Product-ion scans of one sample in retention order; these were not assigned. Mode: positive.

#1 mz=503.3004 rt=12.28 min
strong:
365.120 438.212 457.293 503.305
medium:
117.969 145.109 184.896 219.040 232.986 300.988 367.132 399.251 400.269 437.027 447.336 457.330 458.295 478.326

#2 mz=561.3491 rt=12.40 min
strong:
559.405 559.538 561.350
medium:
117.965 141.095 242.290 277.163 279.974 282.296 301.308 310.330 327.356 457.292 473.308 515.343 537.374 559.605 559.765

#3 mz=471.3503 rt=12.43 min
strong:
471.346
medium:
128.108 133.088 191.897 207.034 216.151 233.086 245.235 289.811 300.956 305.091 305.164 333.154 336.994 405.996 426.017 443.379 469.420

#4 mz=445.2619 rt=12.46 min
strong:
399.258 445.262
medium:
110.041 120.050 121.071 237.007 278.112 281.004 287.999 309.215 353.244 365.124 374.355 387.219 399.206 403.991 441.981 443.069

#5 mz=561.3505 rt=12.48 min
strong:
559.405 559.544 561.352
medium:
90.978 132.997 143.050 165.097 183.077 272.948 281.310 299.315 313.217 327.369 341.218 469.337 493.239 514.411 515.347

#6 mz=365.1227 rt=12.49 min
strong:
365.121
medium:
88.052 116.968 119.954 149.025 155.062 163.006 185.052 203.075 204.059 225.970 251.099 260.186 305.090 324.339 347.101 347.184 355.010

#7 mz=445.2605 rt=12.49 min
strong:
341.213 399.254 445.261
medium:
90.978 118.969 132.988 172.987 184.897 200.984 201.986 261.126 297.021 320.388 342.216 353.251 400.171 400.255 443.317

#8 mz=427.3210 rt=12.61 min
strong:
427.322
medium:
116.055 123.049 173.104 174.065 185.145 191.039 191.113 192.118 209.110 233.019 241.168 250.128 263.166 361.144 382.276 386.911 409.304

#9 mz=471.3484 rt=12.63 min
strong:
471.349
medium:
90.982 153.063 179.077 238.963 289.122 294.969 307.071 329.219 349.826 379.340 387.221 425.404 426.027 449.282 452.025 453.387 469.376

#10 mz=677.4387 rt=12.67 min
strong:
677.438
medium:
115.083 291.182 363.071 387.007 395.014 408.189 444.928 510.985 511.195 537.216 607.406 611.393 629.885 631.438 652.477 675.468 675.560

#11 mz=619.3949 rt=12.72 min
strong:
619.397
medium:
96.034 158.202 165.026 204.139 236.998 269.250 283.064 291.243 365.125 371.266 382.104 449.233 456.013 555.084 617.433 617.505 617.623

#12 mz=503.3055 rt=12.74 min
strong:
365.121 503.306
medium:
163.001 200.077 255.951 301.023 327.242 336.999 353.980 366.129 399.258 410.219 437.208 457.299 463.976 472.964 501.235 501.356

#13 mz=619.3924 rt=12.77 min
strong:
617.428 619.392
medium:
90.982 115.081 190.082 272.981 331.971 351.986 365.120 410.039 451.010 469.327 483.171 535.973 553.380 573.390 574.394 594.421

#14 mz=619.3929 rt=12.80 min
strong:
619.391
medium:
100.000 126.057 133.980 142.039 165.097 183.077 197.986 209.123 227.039 269.879 287.960 326.033 442.044 540.040 573.385 610.018 617.437

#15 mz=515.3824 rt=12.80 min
strong:
515.378
medium:
90.982 140.982 155.013 199.033 200.976 215.032 237.047 256.267 301.072 349.139 365.125 389.990 464.817 469.340 470.336 471.346 513.438

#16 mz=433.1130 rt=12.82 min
strong:
365.122
medium:
90.982 117.000 117.964 131.995 133.093 135.003 177.023 178.033 190.911 213.018 245.068 290.032 352.258 363.040 364.997 365.300 366.124

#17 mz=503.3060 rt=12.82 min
strong:
365.125 457.297 503.305
medium:
90.980 135.971 137.970 156.021 163.001 163.069 163.097 184.898 211.006 298.218 366.129 438.220 456.206 458.297 501.337

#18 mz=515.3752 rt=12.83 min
strong:
515.378
medium:
115.966 157.083 195.111 225.137 227.026 231.034 277.157 280.014 281.307 283.271 346.262 347.002 365.123 431.007 464.031 469.253 513.367

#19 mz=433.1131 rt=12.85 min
strong:
365.125
medium:
90.980 104.993 131.988 154.973 155.141 158.974 177.023 184.897 184.924 185.048 192.022 209.197 267.055 366.125 367.113 367.143 431.280

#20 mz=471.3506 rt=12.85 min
strong:
471.350
medium:
115.970 144.010 184.991 233.078 241.175 271.125 297.831 301.144 309.068 314.985 316.030 336.084 336.828 365.161 432.986 469.314 469.417

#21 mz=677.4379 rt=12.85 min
strong:
677.436
medium:
85.107 158.973 229.050 312.204 340.974 365.119 439.217 513.027 551.357 611.422 631.401 632.437 640.446 646.983 653.015 656.901 675.471

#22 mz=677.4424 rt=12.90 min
strong:
677.438
medium:
90.986 115.080 133.101 148.049 196.888 222.987 305.164 323.086 361.189 387.009 406.742 444.246 452.311 524.849 607.435 631.444 675.479

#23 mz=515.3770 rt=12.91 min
strong:
515.381
medium:
90.986 95.090 117.966 180.115 181.968 198.989 226.232 237.042 283.276 378.089 451.018 457.828 469.343 470.337 471.308 473.988 512.201

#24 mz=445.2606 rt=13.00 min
strong:
399.255 445.262
medium:
107.974 110.034 115.841 132.967 184.073 189.989 191.114 200.979 233.129 244.132 341.212 343.223 368.351 399.292 400.260 443.344

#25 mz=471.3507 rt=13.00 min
strong:
471.350
medium:
115.975 117.963 143.876 149.034 183.028 243.092 251.161 284.024 334.027 339.180 341.204 365.936 369.378 393.730 427.292 469.378 469.459

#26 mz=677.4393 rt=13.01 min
strong:
675.477 677.436
medium:
88.048 183.074 207.114 248.108 336.014 336.998 361.923 372.149 441.227 463.050 511.218 573.389 631.429 632.436 652.475 652.967

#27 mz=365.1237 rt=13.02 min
strong:
365.125
medium:
73.045 97.071 106.916 116.977 161.012 163.004 164.939 181.097 203.062 210.070 226.964 305.099 310.815 321.162 354.920 363.250
weak:
333.167

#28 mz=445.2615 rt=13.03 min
strong:
443.321 445.261
medium:
61.045 82.090 190.017 211.999 230.995 236.995 275.123 277.973 294.015 322.942 341.212 342.210 353.244 378.088 399.262 443.357

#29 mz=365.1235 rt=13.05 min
strong:
365.122
medium:
158.975 305.096
weak:
105.072 114.962 163.004 184.911 203.072 221.031 235.138 239.071 242.112 274.142 300.975 310.156 347.116 348.111 363.193

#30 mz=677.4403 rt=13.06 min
strong:
677.443
medium:
187.006 203.050 242.297 254.066 263.039 291.087 366.122 386.229 417.146 494.931 495.276 511.260 611.924 634.389 652.482 675.255 675.481

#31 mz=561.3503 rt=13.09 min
strong:
559.406 559.542 561.350
medium:
115.968 142.034 158.065 214.088 270.088 282.290 305.104 347.117 350.988 365.119 411.026 457.333 515.342 516.356 559.636

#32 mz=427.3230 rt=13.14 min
strong:
427.323
medium:
105.001 115.968 117.965 131.081 158.971 171.045 181.057 230.135 266.928 336.011 337.214 339.167 344.995 366.135 382.989 405.987 425.294

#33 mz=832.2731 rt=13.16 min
strong:
149.050 239.105 299.076 355.085 356.083 359.046
medium:
147.071 167.061 207.044 221.093 225.054 281.063 285.021 300.073 357.082 415.055 429.106 503.129

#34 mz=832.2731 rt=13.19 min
strong:
149.051 221.095 239.105 281.063 299.074 355.086 356.087 357.082 359.045
medium:
147.072 225.052 240.108 285.022 300.074 341.036 415.053 416.054 429.105

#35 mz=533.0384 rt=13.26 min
strong:
365.123
medium:
145.078 163.008 177.021 221.954 274.753 305.096 365.027 365.184 366.130 401.030 423.253 424.989 465.029 527.316 531.339 531.394 531.501

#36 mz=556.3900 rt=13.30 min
strong:
87.050 133.090 161.003 162.990 164.899 215.000 333.219 335.327 335.953 337.087 365.121 429.297 465.403 509.415 513.401 553.363 553.861 554.570

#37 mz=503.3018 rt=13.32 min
strong:
365.119 457.296 503.304
medium:
165.098 198.090 267.060 271.027 366.126 366.185 367.120 368.200 411.276 433.343 458.298 478.350 487.283 493.278 501.355

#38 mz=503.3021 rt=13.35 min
strong:
365.120 503.302
medium:
85.050 119.017 174.042 201.000 218.017 271.127 300.960 305.095 337.081 343.418 366.126 368.136 457.298 458.299 501.352 501.394

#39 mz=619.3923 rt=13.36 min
strong:
619.391
medium:
115.970 118.971 176.049 211.954 252.274 365.121 485.264 503.309 519.062 540.023 565.418 573.389 589.422 594.431 594.936 616.608 617.435

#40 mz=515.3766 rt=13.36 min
strong:
515.375
medium:
85.110 175.040 178.028 197.029 207.022 207.143 277.087 288.014 301.346 350.167 352.055 357.195 365.121 411.307 431.009 447.037 469.330

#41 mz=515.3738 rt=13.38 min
strong:
515.373
medium:
132.966 177.015 205.024 257.274 283.287 289.919 299.113 315.138 328.227 365.118 435.996 447.251 449.355 469.327 492.286 513.355 513.532

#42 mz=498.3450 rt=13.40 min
strong:
365.119
medium:
87.045 110.044 119.014 177.021 219.878 226.965 240.985 264.735 267.050 288.033 297.012 297.170 365.025 366.123 433.227 458.281 495.311

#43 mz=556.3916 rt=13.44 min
strong:
73.032 133.094 133.982 205.115 208.015 254.964 301.176 350.991 366.139 373.202 388.095 390.307 447.018 465.382 513.005 530.862 553.869 554.379

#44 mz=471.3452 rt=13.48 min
strong:
471.343
medium:
120.991 145.158 179.017 233.091 286.038 339.148 356.161 361.005 365.112 379.035 405.265 425.305 427.277 427.345 428.283 433.039 469.329

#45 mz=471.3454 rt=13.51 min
strong:
471.345
medium:
117.965 132.991 149.976 199.087 222.990 227.072 232.988 268.018 291.684 314.178 317.307 336.995 427.325 438.089 443.109 450.323 469.329

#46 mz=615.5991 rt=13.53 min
strong:
615.603
medium:
87.047 88.051 90.979 111.049 116.059 141.037 260.953 288.995 311.323 343.187 365.117 366.127 433.164 537.864 573.382 588.395 612.405

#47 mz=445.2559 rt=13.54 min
strong:
399.254 445.255
medium:
105.075 176.980 179.994 183.064 232.985 279.008 281.001 283.158 339.221 341.206 343.232 347.143 358.193 378.996 443.308 443.357

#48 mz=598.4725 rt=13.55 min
strong:
365.119
medium:
115.971 133.087 178.916 179.139 180.916 261.031 265.126 267.052 312.678 329.108 339.027 371.244 465.055 558.990 559.023 596.408 598.465

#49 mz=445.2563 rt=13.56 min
strong:
445.257
medium:
158.981 176.976 196.986 200.984 238.924 258.116 279.010 295.204 310.026 341.198 341.223 362.904 399.251 400.248 401.255 443.276 443.324

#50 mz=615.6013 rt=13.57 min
strong:
615.599
medium:
87.046 90.979 107.970 115.969 158.969 158.986 173.022 228.014 365.116 379.092 528.394 549.950 573.377 582.387 594.397 613.405 613.491

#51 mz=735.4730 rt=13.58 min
strong:
733.518 735.476
medium:
189.078 210.044 226.967 240.981 287.924 288.069 319.155 365.120 396.936 406.944 429.011 573.369 646.758 669.930 689.472 693.076

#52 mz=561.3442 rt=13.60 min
strong:
515.340 559.401 559.534 561.344
medium:
90.978 117.962 131.043 140.050 273.008 282.290 365.117 370.178 375.995 457.299 516.333 516.417 538.889 558.930

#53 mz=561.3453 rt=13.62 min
strong:
559.404 559.536 561.344
medium:
90.983 125.026 144.009 154.985 175.039 183.070 235.901 357.909 365.123 415.273 457.294 495.999 515.337 519.002 536.410

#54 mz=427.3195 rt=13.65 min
strong:
427.319
medium:
90.978 176.090 213.002 222.986 259.146 266.134 289.141 293.174 335.167 363.966 385.015 425.183 425.306 425.343

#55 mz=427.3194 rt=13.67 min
strong:
427.320
medium:
168.028 177.812 181.128 190.915 190.983 196.100 205.062 209.000 215.106 287.069 337.252 370.087 379.191 388.276 411.272 425.311 425.381

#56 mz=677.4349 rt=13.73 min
strong:
675.503 677.437
medium:
131.041 190.913 193.064 252.018 366.116 368.915 369.369 409.940 415.290 465.113 491.044 546.988 611.999 619.606 674.456 675.466

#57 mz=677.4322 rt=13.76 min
strong:
677.433
medium:
203.079 231.126 300.980 307.157 341.773 360.147 365.126 392.964 396.996 420.035 551.339 597.397 631.435 640.926 653.936 675.488 675.870

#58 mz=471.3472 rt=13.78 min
strong:
471.346
medium:
115.973 175.042 184.893 192.975 209.768 211.100 221.153 226.208 292.140 321.176 325.075 336.073 387.002 405.194 427.309 449.000 451.392

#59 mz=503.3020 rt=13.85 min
strong:
365.117 503.303
medium:
91.044 163.015 184.069 256.004 268.967 315.004 356.984 366.126 367.119 399.257 401.251 457.289 459.360 479.020 501.344 501.566

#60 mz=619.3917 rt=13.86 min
strong:
619.386
medium:
133.109 183.062 188.956 305.101 343.200 365.119 368.975 419.013 476.023 490.977 540.025 561.618 573.384 616.617 616.704 617.431 617.603

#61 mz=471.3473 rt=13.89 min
strong:
471.349
medium:
167.017 172.981 187.048 191.034 251.142 291.947 309.003 365.128 380.342 385.348 401.256 409.396 415.019 415.947 425.320 428.302 429.294

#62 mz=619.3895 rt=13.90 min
strong:
619.393
medium:
147.007 252.201 279.139 280.103 337.308 365.120 394.001 433.005 478.008 506.507 516.339 570.027 572.545 574.397 582.386 616.605 617.433

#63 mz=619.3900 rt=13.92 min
strong:
619.387
medium:
133.001 229.079 246.937 254.108 255.069 351.201 357.202 365.119 381.098 447.263 448.984 450.215 574.375 594.409 616.604 617.424 617.616

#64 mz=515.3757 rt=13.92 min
strong:
515.375
medium:
133.086 138.074 177.015 189.016 192.989 198.034 242.295 256.303 282.995 326.974 365.120 366.132 381.110 472.326 513.190 513.249 513.386

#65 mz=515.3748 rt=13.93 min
strong:
515.375
medium:
111.125 181.955 198.998 256.277 257.278 283.282 297.153 361.147 365.125 404.767 445.264 447.251 449.012 467.289 469.361 473.995 513.189

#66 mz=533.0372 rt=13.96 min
strong:
365.122
medium:
90.982 115.970 144.167 163.082 185.050 212.154 232.983 282.291 318.852 366.123 367.121 369.232 397.010 513.997 530.854 531.339 531.374

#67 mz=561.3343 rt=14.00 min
strong:
559.391 559.525 561.334
medium:
90.980 120.991 125.024 140.048 184.892 226.126 227.096 303.016 310.321 319.314 343.949 392.200 423.943 437.193 516.333

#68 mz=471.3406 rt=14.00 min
strong:
471.338
medium:
117.962 146.999 162.997 164.932 165.095 167.150 202.046 227.183 254.116 295.013 316.984 322.333 354.975 381.141 427.310 453.346 468.463

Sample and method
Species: Homo sapiens
Mass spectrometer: maXis
Study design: Human breast milk was extracted with different solvents (methanol and ethanol at 50% and 80%) to compare extraction efficiency. Samples were analysed by C18 reversed-phase UHPLC-MS/MS in positive mode.
Material: breast milk
Method: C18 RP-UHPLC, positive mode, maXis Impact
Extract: 80% methanol
Study: Breast Milk metabolomics - Solvent Screen - take 2
Repository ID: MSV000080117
